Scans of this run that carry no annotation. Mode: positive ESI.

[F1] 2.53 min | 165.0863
165.086   100; 143.993   12; 96.018   8; 146.055   8; 89.055   6; 126.100   6
141.060   5; 95.076   4; 131.075   4; 143.127   4; 133.065   4

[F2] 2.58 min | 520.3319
503.307   100; 520.337   95; 267.159   62; 133.084   60; 517.218   48; 518.232   45
337.108   45; 281.135   42; 266.080   32; 338.105   32; 265.139   31; 504.323   28
219.097   26; 359.175   26; 365.140   21; 268.160   21; 217.078   20; 89.053   20
457.162   20; 283.165   19; 360.181   19; 295.149   18

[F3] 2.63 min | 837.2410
285.021   100; 287.017   34; 156.008   19; 286.023   10; 249.112   10; 267.123   6

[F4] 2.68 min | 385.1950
385.195   100; 383.202   11; 254.100   9; 222.072   7; 255.107   2; 268.111   2
208.060   2; 297.150   2; 383.154   1; 269.129   1; 120.075   1; 283.022   1
365.199   1; 163.112   1; 183.064   1; 229.082   1; 203.071   1; 314.120   1
181.047   1; 193.115   1; 223.064   1; 383.261   1

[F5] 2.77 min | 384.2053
384.204   100; 381.698   6; 223.126   6; 365.208   4; 268.094   3; 89.054   3
225.114   3; 323.175   3; 295.074   3; 133.076   3; 144.075   3; 264.156   3
301.151   3; 328.165   3; 342.072   3; 277.152   2; 137.095   2; 151.101   2
289.940   2; 341.127   2; 221.143   2; 298.121   2

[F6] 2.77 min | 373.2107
211.167   100; 193.157   44; 135.113   41; 133.099   18; 175.146   17; 212.171   13
191.142   10; 109.096   9; 137.092   9; 119.082   7; 149.128   7; 151.148   6
194.161   5; 95.081   5; 89.055   5; 136.116   5; 209.151   4

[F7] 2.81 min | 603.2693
415.164   100; 416.167   25; 263.080   14; 245.068   10; 433.173   5; 417.172   4
227.058   4

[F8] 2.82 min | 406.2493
133.083   100; 89.054   71; 177.110   42; 155.098   22; 199.125   22; 102.063   20
124.078   19; 164.102   19; 221.139   13; 146.093   10; 258.086   8; 168.104   7
80.049   7; 134.084   6; 329.160   6; 389.205   6; 87.040   5; 131.068   5
309.196   5; 107.066   5; 216.100   4; 331.125   4

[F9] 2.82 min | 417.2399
133.083   100; 89.055   78; 144.075   63; 166.089   50; 188.102   49; 177.112   39
263.077   32; 415.168   27; 245.067   23; 210.115   19; 221.141   15; 107.066   13
415.105   11; 124.073   11; 155.100   10; 149.056   10; 232.127   10; 368.686   9
373.146   9; 178.111   8; 267.092   8; 179.103   8

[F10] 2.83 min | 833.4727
833.472   100; 831.232   9; 181.046   4; 499.190   3; 335.122   3; 553.257   3
435.271   2; 781.961   2; 815.332   2; 829.509   2; 419.901   2; 831.290   2
313.089   2; 575.197   2; 325.110   2; 275.095   2; 315.204   2; 500.184   2
179.079   2; 250.999   2; 600.208   2; 644.014   2

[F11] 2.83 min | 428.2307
428.232   100; 89.053   4; 426.229   4; 425.719   4; 144.079   3; 133.083   3
357.129   3; 355.115   3; 325.134   3; 425.215   3; 276.170   2; 339.097   2
164.113   2; 275.056   2; 426.132   2; 177.109   2; 179.145   2; 210.111   2
232.128   2; 409.220   2; 209.120   2; 327.190   2

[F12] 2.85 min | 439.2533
133.083   100; 89.054   82; 166.088   71; 188.103   63; 177.109   58; 144.073   56
437.253   38; 232.131   34; 221.137   33; 437.221   30; 439.251   25; 437.177   16
233.075   12; 254.141   11; 87.039   10; 210.116   9; 199.122   8; 283.172   7
417.237   7; 134.087   7; 428.262   6; 151.091   6

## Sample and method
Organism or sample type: Homo sapiens
MS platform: maXis
Study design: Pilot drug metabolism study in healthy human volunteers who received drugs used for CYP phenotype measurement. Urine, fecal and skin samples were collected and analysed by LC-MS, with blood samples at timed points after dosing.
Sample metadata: clinical group: healthy; material: skin
Dataset: DrugMetabolism
